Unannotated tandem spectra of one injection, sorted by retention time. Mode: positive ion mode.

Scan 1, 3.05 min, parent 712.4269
- 381.834=79%
- 384.773=61%
- 384.966=82%
- 385.881=64%
- 412.991=34%
- 480.834=43%
- 503.772=100%
- 516.990=27%
- 531.773=65%
- 546.897=50%
- 550.741=47%
- 554.460=28%
- 555.907=36%
- 558.866=63%
- 580.550=39%
- 646.584=47%
- 649.053=60%
- 652.490=43%
- 653.710=54%
- 672.773=37%
- 693.019=27%
- 694.014=76%

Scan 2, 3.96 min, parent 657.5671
- 485.962=10%
- 486.900=5%
- 487.059=2%
- 487.950=2%
- 503.945=8%
- 504.416=2%
- 504.965=3%
- 505.939=1%
- 621.130=8%
- 622.099=7%
- 623.124=2%
- 639.122=100%
- 639.446=2%
- 640.105=32%
- 641.147=3%

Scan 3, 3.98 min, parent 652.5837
- 220.897=11%
- 247.959=9%
- 265.029=8%
- 290.959=10%
- 327.045=8%
- 400.678=16%
- 473.910=14%
- 500.938=14%
- 507.088=13%
- 536.928=8%
- 547.068=9%
- 589.211=13%
- 590.111=17%
- 591.176=22%
- 606.939=21%
- 616.141=10%
- 616.431=13%
- 634.066=37%
- 634.309=10%
- 635.217=100%
- 635.427=26%
- 636.241=42%

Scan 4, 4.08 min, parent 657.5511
- 301.990=3%
- 311.842=2%
- 464.960=3%
- 473.116=3%
- 485.981=12%
- 487.000=7%
- 491.022=2%
- 503.968=8%
- 504.464=4%
- 504.955=9%
- 522.303=2%
- 620.960=8%
- 621.209=7%
- 621.988=8%
- 622.197=5%
- 623.084=3%
- 625.149=2%
- 639.099=100%
- 640.057=19%
- 640.233=6%
- 641.164=6%
- 644.508=2%

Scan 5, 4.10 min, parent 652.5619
- 281.899=43%
- 320.806=38%
- 333.897=91%
- 371.835=58%
- 413.991=67%
- 464.178=31%
- 474.866=52%
- 491.960=41%
- 500.891=91%
- 519.897=39%
- 521.751=54%
- 551.240=28%
- 551.960=30%
- 570.959=50%
- 572.960=98%
- 615.272=47%
- 620.210=32%
- 633.178=48%
- 634.209=34%
- 635.070=50%
- 636.256=100%
- 637.212=52%

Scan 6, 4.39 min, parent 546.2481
- 279.845=2%
- 294.765=2%
- 321.907=1%
- 322.954=2%
- 425.971=3%
- 443.833=5%
- 444.838=3%
- 458.896=2%
- 473.996=1%
- 483.896=5%
- 484.949=3%
- 485.963=2%
- 499.925=3%
- 500.949=2%
- 501.925=71%
- 502.160=4%
- 502.922=21%
- 526.033=2%
- 527.079=2%
- 527.990=100%
- 528.955=37%
- 530.027=2%

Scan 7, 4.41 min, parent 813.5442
- 484.873=1%
- 500.053=1%
- 501.931=12%
- 525.964=2%
- 527.964=27%
- 544.008=14%
- 544.890=2%
- 545.120=1%
- 545.366=1%
- 545.966=100%
- 546.220=2%
- 546.843=1%
- 630.586=1%

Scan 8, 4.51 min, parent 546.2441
- 204.022=6%
- 228.954=2%
- 330.898=9%
- 347.771=2%
- 398.786=4%
- 418.960=13%
- 426.803=9%
- 444.865=6%
- 451.866=7%
- 483.655=16%
- 501.949=37%
- 502.803=11%
- 503.126=2%
- 503.803=6%
- 510.834=3%
- 512.897=10%
- 527.959=100%
- 528.977=8%
- 529.219=3%

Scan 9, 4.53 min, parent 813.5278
- 412.147=16%
- 495.991=25%
- 502.967=14%
- 527.952=15%
- 544.086=22%
- 544.962=28%
- 546.038=100%
- 546.960=22%
- 574.881=13%
- 621.053=28%
- 675.053=18%
- 677.928=24%
- 694.116=15%
- 724.022=14%
- 731.898=14%
- 749.367=22%
- 750.124=22%
- 768.294=17%
- 769.554=14%
- 770.117=21%
- 795.080=24%
- 795.361=24%

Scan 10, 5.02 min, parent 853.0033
- 380.195=3%
- 381.226=1%
- 398.132=27%
- 399.180=11%
- 400.154=3%
- 560.286=2%
- 706.419=100%
- 706.868=3%
- 707.398=80%
- 708.391=24%
- 709.347=4%
- 850.592=2%

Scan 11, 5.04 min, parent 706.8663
- 366.207=2%
- 380.193=4%
- 398.169=35%
- 399.174=15%
- 400.184=2%
- 560.312=100%
- 560.503=9%
- 561.241=41%
- 562.297=8%
- 563.335=2%

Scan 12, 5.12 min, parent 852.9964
- 366.084=2%
- 381.102=2%
- 398.189=26%
- 399.214=12%
- 426.197=1%
- 560.279=2%
- 561.326=2%
- 706.400=100%
- 706.537=9%
- 706.785=2%
- 707.436=79%
- 707.886=1%
- 708.389=21%
- 708.648=1%
- 709.403=6%
- 815.195=1%
- 850.587=4%

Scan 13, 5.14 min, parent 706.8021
- 366.173=1%
- 367.144=1%
- 380.167=6%
- 381.099=2%
- 384.144=2%
- 398.097=28%
- 398.296=4%
- 399.137=11%
- 399.423=1%
- 400.115=1%
- 440.143=2%
- 528.237=1%
- 560.288=100%
- 561.264=40%
- 562.297=7%
- 563.270=2%
- 704.236=1%

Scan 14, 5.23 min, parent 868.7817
- 456.991=30%
- 583.085=28%
- 598.866=32%
- 600.992=25%
- 687.084=24%
- 706.277=47%
- 707.364=65%
- 712.522=50%
- 722.361=49%
- 724.434=28%
- 768.209=33%
- 793.303=30%
- 800.366=22%
- 811.222=26%
- 830.710=23%
- 834.359=31%
- 837.181=38%
- 849.185=38%
- 849.372=26%
- 850.056=53%
- 850.264=100%
- 851.304=32%

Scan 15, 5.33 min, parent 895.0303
- 374.836=18%
- 398.125=49%
- 399.071=44%
- 513.741=22%
- 667.866=18%
- 706.408=79%
- 707.431=52%
- 734.347=53%
- 735.412=26%
- 748.415=100%
- 748.609=21%
- 749.403=55%
- 750.351=17%
- 765.492=53%
- 806.349=16%
- 830.510=25%
- 834.477=78%
- 835.389=57%
- 835.587=24%
- 875.295=59%
- 876.219=26%
- 876.535=25%

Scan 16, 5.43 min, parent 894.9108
- 398.233=38%
- 400.845=18%
- 502.945=18%
- 530.117=19%
- 651.178=19%
- 704.117=24%
- 706.397=100%
- 707.381=17%
- 722.400=25%
- 748.355=40%
- 749.496=37%
- 764.402=40%
- 803.459=23%
- 808.053=19%
- 836.336=28%
- 839.585=19%
- 858.331=23%
- 866.303=23%
- 876.109=25%
- 876.492=45%
- 877.243=23%
- 878.101=25%

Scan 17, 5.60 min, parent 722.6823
- 203.991=13%
- 387.865=22%
- 415.272=19%
- 471.053=10%
- 499.897=17%
- 529.177=10%
- 560.928=14%
- 562.990=24%
- 576.159=19%
- 578.272=16%
- 579.116=28%
- 589.993=15%
- 632.303=13%
- 647.022=23%
- 688.055=13%
- 690.323=12%
- 691.288=18%
- 691.490=11%
- 704.350=100%
- 705.299=65%
- 706.207=41%
- 706.539=14%

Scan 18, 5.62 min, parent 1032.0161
- 359.933=3%
- 419.871=17%
- 420.927=3%
- 421.811=7%
- 459.917=1%
- 461.859=2%
- 529.121=1%
- 539.145=1%
- 546.959=100%
- 547.988=22%
- 548.950=31%
- 557.114=1%
- 1012.312=1%

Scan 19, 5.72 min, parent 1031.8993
- 292.875=1%
- 294.793=1%
- 332.920=2%
- 359.865=4%
- 419.822=18%
- 420.844=4%
- 421.814=6%
- 459.895=3%
- 511.118=1%
- 525.107=3%
- 546.960=100%
- 547.948=30%
- 548.944=41%
- 556.135=2%
- 557.122=2%

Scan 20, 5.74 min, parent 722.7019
- 268.778=53%
- 298.053=38%
- 394.990=31%
- 406.897=52%
- 413.022=21%
- 440.990=26%
- 453.867=42%
- 522.054=51%
- 537.024=37%
- 575.053=38%
- 577.180=100%
- 593.960=36%
- 682.677=22%
- 685.305=33%
- 688.209=21%
- 691.240=23%
- 703.428=23%
- 704.023=37%
- 704.427=47%
- 705.004=28%
- 705.247=32%
- 706.278=88%

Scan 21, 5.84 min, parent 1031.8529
- 292.877=1%
- 332.856=1%
- 359.829=3%
- 361.809=2%
- 419.894=18%
- 420.808=3%
- 421.874=4%
- 542.241=1%
- 546.991=100%
- 547.963=24%
- 548.962=36%
- 555.111=1%
- 775.885=1%
- 1014.037=1%

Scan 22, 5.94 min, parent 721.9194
- 213.024=58%
- 218.803=20%
- 226.991=22%
- 235.029=36%
- 250.897=36%
- 269.039=61%
- 296.959=22%
- 325.084=20%
- 338.959=26%
- 378.960=19%
- 380.023=19%
- 395.088=85%
- 396.147=35%
- 413.220=25%
- 484.834=30%
- 531.523=34%
- 552.021=20%
- 576.032=23%
- 577.240=23%
- 677.397=23%
- 703.270=41%
- 704.317=100%

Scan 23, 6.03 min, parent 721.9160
- 231.835=49%
- 374.974=37%
- 377.115=29%
- 397.251=70%
- 406.179=41%
- 440.713=59%
- 456.991=55%
- 551.116=96%
- 576.334=33%
- 577.178=39%
- 604.241=46%
- 624.115=48%
- 624.523=71%
- 634.178=100%
- 640.223=82%
- 641.335=37%
- 674.240=57%
- 678.085=45%
- 696.182=70%
- 702.398=53%
- 703.123=79%
- 703.340=62%

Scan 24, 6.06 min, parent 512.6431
- 316.965=13%
- 317.906=10%
- 329.022=6%
- 332.960=12%
- 386.992=100%
- 388.028=25%
- 402.949=34%
- 403.959=6%
- 404.151=9%
- 411.053=7%
- 412.053=7%
- 424.110=12%
- 437.209=10%
- 441.997=18%
- 442.889=34%
- 443.939=6%
- 454.929=6%
- 465.060=9%
- 481.053=12%
- 483.057=16%
- 494.052=6%
- 495.121=17%

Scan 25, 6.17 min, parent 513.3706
- 316.930=15%
- 317.999=2%
- 328.938=8%
- 362.940=1%
- 386.985=100%
- 388.021=21%
- 403.094=1%
- 442.948=7%
- 446.959=2%
- 455.028=7%
- 455.949=1%
- 495.093=3%

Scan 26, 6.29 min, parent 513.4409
- 316.969=11%
- 328.834=12%
- 368.991=8%
- 379.887=8%
- 386.972=100%
- 387.108=20%
- 388.135=18%
- 389.082=4%
- 442.955=2%
- 444.147=8%
- 455.115=8%
- 476.989=10%
- 494.083=3%
- 495.121=22%
- 495.983=26%
- 496.708=5%

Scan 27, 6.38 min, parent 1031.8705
- 340.928=2%
- 359.869=3%
- 401.898=2%
- 419.845=15%
- 420.827=3%
- 421.783=4%
- 486.884=3%
- 513.118=2%
- 522.947=2%
- 540.125=3%
- 546.971=100%
- 547.961=22%
- 548.084=4%
- 549.007=33%
- 638.029=3%
- 895.257=2%
- 974.534=2%
- 985.120=2%
- 995.364=2%
- 1012.664=2%
- 1013.569=4%
- 1014.458=7%

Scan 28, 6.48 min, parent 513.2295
- 266.803=3%
- 317.058=14%
- 317.928=6%
- 368.031=10%
- 368.992=18%
- 369.991=6%
- 375.115=6%
- 377.010=5%
- 384.837=7%
- 385.245=5%
- 386.965=100%
- 388.085=7%
- 388.981=3%
- 402.960=6%
- 442.965=5%
- 446.678=6%
- 454.928=13%
- 464.833=3%
- 481.178=6%
- 492.964=6%
- 493.849=5%
- 495.067=3%

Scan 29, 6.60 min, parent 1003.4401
- 386.986=4%
- 388.062=1%
- 495.058=1%
- 497.016=2%
- 511.111=11%
- 512.136=4%
- 513.122=100%
- 514.164=17%
- 515.116=2%
- 527.002=2%
- 528.993=2%
- 946.316=2%
- 948.462=2%
- 954.509=2%
- 967.423=1%
- 971.457=1%
- 982.492=2%
- 983.372=4%
- 984.224=2%
- 984.511=2%
- 985.441=3%
- 986.561=4%

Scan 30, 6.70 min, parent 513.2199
- 220.989=8%
- 258.990=23%
- 317.868=47%
- 328.897=42%
- 386.967=100%
- 388.897=40%
- 403.009=21%
- 404.022=17%
- 422.209=12%
- 424.083=8%
- 428.989=11%
- 442.928=16%
- 463.011=2%
- 467.105=3%
- 476.084=14%
- 492.873=3%
- 493.138=42%
- 493.975=33%
- 495.022=10%

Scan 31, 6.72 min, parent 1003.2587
- 494.982=15%
- 501.932=11%
- 508.121=13%
- 511.117=71%
- 512.041=37%
- 513.062=100%
- 514.089=32%
- 515.133=27%
- 561.084=24%
- 563.099=12%
- 623.084=11%
- 794.178=15%
- 907.285=12%
- 943.247=11%
- 956.537=12%
- 957.420=14%
- 964.960=15%
- 967.308=12%
- 983.544=30%
- 984.416=62%
- 985.450=30%
- 986.489=23%

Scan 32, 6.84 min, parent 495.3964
- 316.882=34%
- 317.998=10%
- 329.050=14%
- 329.884=1%
- 385.022=7%
- 386.975=100%
- 387.998=23%
- 417.896=4%
- 424.907=3%
- 426.053=4%
- 436.984=2%
- 437.872=7%
- 438.100=1%
- 449.084=1%
- 477.022=12%
- 479.146=3%

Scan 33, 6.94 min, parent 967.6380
- 476.987=15%
- 495.074=100%
- 496.016=13%
- 497.251=14%
- 511.096=17%
- 513.131=44%
- 542.433=12%
- 559.038=10%
- 655.147=17%
- 713.147=10%
- 744.272=16%
- 785.365=10%
- 836.345=10%
- 907.305=14%
- 914.305=16%
- 931.327=13%
- 932.520=13%
- 938.522=12%
- 948.355=17%
- 949.483=13%
- 949.724=14%
- 950.369=24%

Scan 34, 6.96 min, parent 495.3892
- 352.801=28%
- 381.020=37%
- 384.959=39%
- 387.032=95%
- 387.959=53%
- 392.865=53%
- 424.929=63%
- 435.156=2%
- 436.830=14%
- 448.959=100%
- 449.958=35%
- 478.057=62%

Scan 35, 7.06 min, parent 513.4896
- 198.772=50%
- 260.023=41%
- 380.887=6%
- 386.953=3%
- 452.803=61%
- 455.835=14%
- 470.960=100%
- 495.000=67%
- 496.146=25%
- 497.126=71%

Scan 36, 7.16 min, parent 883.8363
- 384.710=15%
- 409.991=14%
- 411.106=30%
- 412.144=11%
- 429.098=100%
- 430.061=40%
- 507.844=12%
- 525.975=14%
- 532.181=10%
- 586.928=10%
- 591.251=25%
- 693.366=11%
- 736.929=10%
- 737.379=26%
- 742.397=11%
- 763.241=18%
- 781.241=10%
- 824.353=24%
- 864.191=25%
- 865.367=25%
- 866.090=15%
- 867.298=11%

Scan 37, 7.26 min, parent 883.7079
- 263.741=39%
- 306.959=46%
- 363.717=41%
- 429.141=72%
- 430.067=52%
- 457.397=43%
- 511.053=50%
- 540.212=58%
- 643.055=50%
- 691.929=53%
- 711.241=39%
- 732.085=46%
- 737.391=100%
- 783.588=54%
- 805.519=46%
- 819.788=44%
- 836.132=65%
- 837.090=60%
- 839.084=40%
- 864.109=70%
- 864.367=46%
- 867.096=51%

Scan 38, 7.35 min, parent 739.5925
- 251.121=22%
- 281.103=9%
- 303.060=10%
- 377.051=59%
- 394.837=9%
- 395.093=39%
- 396.105=13%
- 413.038=34%
- 414.137=11%
- 542.039=15%
- 557.157=10%
- 575.273=11%
- 576.200=11%
- 611.772=9%
- 685.118=10%
- 685.337=20%
- 703.267=100%
- 703.432=19%
- 704.386=70%
- 705.263=21%
- 721.286=61%
- 722.350=23%

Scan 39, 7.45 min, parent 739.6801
- 266.178=25%
- 281.971=30%
- 295.229=42%
- 326.117=28%
- 376.965=30%
- 428.209=27%
- 431.022=21%
- 437.067=68%
- 448.835=42%
- 467.822=22%
- 482.193=36%
- 503.178=30%
- 535.178=31%
- 570.115=27%
- 592.991=29%
- 657.210=27%
- 675.992=20%
- 680.586=32%
- 703.299=77%
- 704.374=100%
- 721.345=93%
- 723.150=27%

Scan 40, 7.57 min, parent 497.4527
- 221.052=11%
- 313.927=7%
- 370.980=100%
- 372.074=41%
- 417.741=16%
- 422.834=21%
- 443.111=4%
- 460.022=12%
- 460.955=4%
- 461.151=12%
- 479.030=69%
- 479.174=26%
- 479.931=22%
- 481.209=26%

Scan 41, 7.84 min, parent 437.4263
- 141.959=8%
- 158.928=16%
- 200.928=7%
- 218.958=7%
- 243.928=16%
- 253.053=11%
- 267.927=5%
- 302.919=100%
- 304.066=24%
- 331.022=10%
- 345.802=4%
- 376.928=9%
- 378.022=8%
- 386.895=4%
- 390.928=6%
- 406.899=12%
- 408.209=5%

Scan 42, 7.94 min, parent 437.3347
- 199.957=8%
- 222.084=12%
- 243.051=11%
- 254.834=18%
- 272.822=2%
- 292.984=4%
- 293.866=21%
- 302.901=100%
- 336.865=14%
- 376.962=13%
- 406.897=10%
- 408.866=18%

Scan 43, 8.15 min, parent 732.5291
- 300.166=9%
- 318.082=100%
- 318.284=23%
- 319.220=33%
- 358.960=17%
- 391.022=9%
- 394.134=11%
- 436.978=26%
- 457.334=13%
- 465.147=11%
- 492.990=14%
- 515.178=13%
- 563.928=11%
- 590.241=11%
- 599.116=18%
- 606.647=12%
- 633.335=24%
- 650.800=9%
- 674.335=13%
- 688.272=10%
- 713.255=15%
- 715.373=20%

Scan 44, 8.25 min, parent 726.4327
- 259.014=8%
- 262.928=4%
- 264.164=6%
- 294.158=82%
- 295.079=11%
- 295.269=7%
- 311.303=3%
- 312.163=100%
- 312.718=5%
- 313.118=15%
- 341.991=2%
- 356.719=3%
- 427.994=7%
- 431.115=3%
- 457.930=4%
- 547.335=4%
- 591.065=2%
- 591.284=4%
- 606.183=3%
- 689.428=3%
- 690.366=2%
- 696.210=2%

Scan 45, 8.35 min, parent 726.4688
- 241.866=79%
- 312.086=48%
- 358.897=42%
- 372.991=40%
- 376.678=42%
- 422.866=56%
- 437.990=45%
- 452.930=78%
- 523.022=39%
- 530.024=70%
- 548.054=71%
- 592.335=36%
- 595.147=69%
- 596.210=91%
- 623.398=42%
- 625.272=65%
- 654.159=41%
- 666.240=70%
- 688.773=45%
- 694.146=61%
- 707.228=100%
- 709.314=49%

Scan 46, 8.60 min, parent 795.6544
- 310.959=51%
- 351.805=63%
- 429.088=84%
- 485.116=85%
- 496.945=78%
- 497.152=65%
- 498.967=60%
- 499.991=61%
- 563.272=80%
- 580.272=67%
- 632.334=50%
- 669.460=42%
- 695.143=70%
- 712.402=41%
- 735.272=57%
- 736.492=70%
- 759.334=54%
- 767.397=49%
- 772.271=42%
- 776.109=100%
- 776.648=57%
- 777.503=85%

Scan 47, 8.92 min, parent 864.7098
- 357.949=9%
- 389.017=8%
- 471.276=7%
- 489.283=9%
- 493.036=23%
- 516.941=8%
- 545.972=12%
- 588.082=16%
- 606.138=10%
- 719.449=12%
- 720.339=7%
- 728.018=8%
- 810.388=10%
- 818.335=8%
- 828.235=12%
- 828.568=8%
- 829.355=17%
- 845.337=16%
- 846.483=100%
- 847.428=44%
- 847.607=22%
- 848.396=17%

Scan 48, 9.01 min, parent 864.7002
- 264.053=17%
- 308.242=19%
- 319.022=18%
- 345.114=29%
- 478.022=13%
- 552.059=14%
- 555.178=15%
- 588.266=19%
- 639.812=13%
- 697.179=13%
- 719.404=19%
- 790.178=21%
- 818.242=13%
- 828.487=26%
- 829.361=13%
- 830.272=15%
- 845.596=22%
- 846.392=100%
- 846.965=14%
- 847.404=57%
- 848.598=29%
- 851.336=20%

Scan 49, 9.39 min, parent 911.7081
- 310.959=18%
- 489.147=17%
- 572.367=22%
- 612.300=14%
- 623.366=14%
- 643.269=22%
- 644.335=14%
- 679.366=17%
- 748.336=14%
- 753.116=16%
- 758.147=13%
- 812.399=14%
- 851.511=13%
- 855.803=18%
- 865.648=15%
- 869.330=17%
- 881.304=19%
- 892.475=19%
- 893.414=100%
- 893.545=19%
- 894.481=24%
- 895.422=21%

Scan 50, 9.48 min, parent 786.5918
- 308.116=4%
- 360.947=4%
- 375.038=5%
- 377.303=5%
- 459.240=4%
- 491.060=4%
- 492.167=17%
- 493.131=5%
- 520.227=8%
- 521.132=5%
- 571.931=6%
- 576.334=4%
- 596.403=4%
- 641.210=4%
- 726.428=4%
- 749.325=8%
- 750.357=9%
- 751.318=4%
- 767.489=6%
- 768.355=100%
- 769.377=43%
- 770.383=10%

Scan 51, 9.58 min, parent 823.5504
- 429.175=5%
- 464.244=4%
- 636.240=13%
- 646.358=8%
- 655.303=5%
- 657.256=19%
- 658.320=13%
- 661.372=10%
- 719.402=9%
- 720.460=7%
- 736.559=5%
- 763.492=5%
- 776.335=5%
- 777.457=100%
- 777.905=6%
- 778.515=26%
- 779.548=14%
- 805.214=4%
- 806.268=13%
- 806.422=6%
- 821.464=5%
- 823.562=7%

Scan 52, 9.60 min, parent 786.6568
- 264.209=6%
- 336.898=8%
- 350.209=6%
- 373.803=5%
- 461.086=7%
- 492.179=14%
- 501.214=7%
- 520.199=8%
- 537.123=7%
- 722.151=9%
- 728.397=13%
- 741.365=7%
- 741.557=7%
- 749.522=5%
- 750.428=11%
- 751.240=5%
- 752.311=6%
- 767.457=18%
- 767.582=8%
- 768.454=100%
- 769.440=27%
- 770.530=10%

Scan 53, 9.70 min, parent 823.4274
- 412.087=30%
- 545.369=23%
- 593.365=23%
- 607.398=19%
- 625.428=21%
- 634.866=19%
- 653.178=27%
- 656.928=29%
- 657.280=25%
- 724.460=18%
- 740.572=33%
- 752.365=20%
- 764.243=27%
- 777.578=100%
- 778.483=36%
- 803.304=20%
- 804.411=76%
- 805.301=47%
- 806.363=53%
- 808.631=23%
- 814.741=37%
- 821.432=64%

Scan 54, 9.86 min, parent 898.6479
- 266.834=13%
- 335.041=11%
- 342.987=11%
- 455.053=13%
- 469.194=15%
- 506.397=12%
- 617.270=16%
- 697.293=15%
- 728.522=12%
- 750.241=13%
- 752.522=11%
- 766.420=12%
- 807.399=11%
- 815.417=12%
- 837.417=28%
- 869.447=14%
- 880.439=37%
- 880.812=12%
- 881.415=100%
- 881.593=43%
- 882.499=28%
- 896.543=34%

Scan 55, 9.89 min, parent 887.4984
- 377.162=6%
- 378.198=4%
- 405.102=6%
- 580.185=6%
- 656.301=7%
- 734.401=9%
- 750.330=5%
- 752.369=15%
- 770.422=9%
- 780.345=23%
- 781.339=15%
- 798.405=39%
- 799.409=20%
- 824.455=4%
- 842.543=6%
- 851.498=15%
- 852.499=11%
- 867.488=19%
- 868.548=13%
- 869.529=100%
- 870.510=57%
- 871.407=5%

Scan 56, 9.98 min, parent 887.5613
- 377.067=6%
- 405.205=6%
- 476.265=5%
- 477.230=5%
- 504.237=6%
- 522.241=8%
- 734.400=18%
- 735.401=4%
- 752.474=21%
- 753.333=9%
- 780.410=30%
- 781.468=13%
- 796.440=5%
- 798.398=31%
- 799.340=12%
- 851.566=18%
- 852.512=6%
- 867.504=22%
- 868.540=12%
- 869.503=100%
- 870.492=50%
- 871.527=6%

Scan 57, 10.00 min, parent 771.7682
- 242.959=17%
- 316.148=17%
- 407.053=25%
- 507.133=65%
- 508.104=17%
- 510.772=15%
- 633.491=13%
- 645.136=13%
- 672.148=17%
- 685.274=100%
- 686.239=25%
- 692.457=16%
- 696.054=18%
- 697.148=36%
- 699.256=16%
- 723.554=24%
- 728.397=19%
- 735.450=16%
- 738.399=18%
- 752.189=22%
- 754.264=16%
- 754.569=14%

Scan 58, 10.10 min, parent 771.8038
- 274.022=31%
- 356.897=30%
- 435.022=44%
- 454.022=27%
- 464.093=33%
- 479.027=32%
- 483.370=29%
- 501.028=34%
- 501.941=27%
- 508.059=72%
- 512.088=28%
- 557.366=27%
- 629.425=44%
- 642.316=33%
- 652.460=27%
- 683.241=28%
- 685.229=100%
- 707.961=44%
- 735.398=33%
- 752.350=71%
- 753.212=70%
- 755.601=28%

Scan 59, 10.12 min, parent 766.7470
- 304.956=38%
- 406.928=20%
- 431.899=38%
- 453.042=29%
- 482.185=23%
- 484.160=27%
- 499.898=33%
- 500.178=35%
- 622.835=22%
- 641.397=26%
- 646.103=54%
- 647.131=41%
- 676.339=23%
- 683.116=22%
- 685.055=27%
- 694.616=20%
- 705.017=45%
- 735.360=32%
- 747.393=22%
- 748.388=42%
- 749.456=100%
- 750.567=41%

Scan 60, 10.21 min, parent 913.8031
- 349.025=1%
- 374.089=1%
- 396.053=1%
- 424.992=1%
- 446.118=1%
- 492.171=2%
- 520.205=6%
- 521.052=2%
- 522.349=1%
- 565.053=1%
- 602.085=1%
- 739.148=1%
- 805.430=1%
- 877.571=3%
- 878.492=3%
- 894.547=11%
- 895.509=100%
- 896.518=68%
- 897.538=23%

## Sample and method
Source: Fungi
Instrument: amaZon X
Study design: Crude extracts of many fungal strains isolated from plant root endosphere were profiled by UPLC-ESI-MS/MS for chemotaxonomy. Each run is a different strain in pure culture.
Preparation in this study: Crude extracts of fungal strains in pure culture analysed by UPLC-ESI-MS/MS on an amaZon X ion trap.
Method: UPLC-ESI-MS/MS, amaZon X
Material: crude extract of pure fungal culture
Setting: root endosphere isolate
Title: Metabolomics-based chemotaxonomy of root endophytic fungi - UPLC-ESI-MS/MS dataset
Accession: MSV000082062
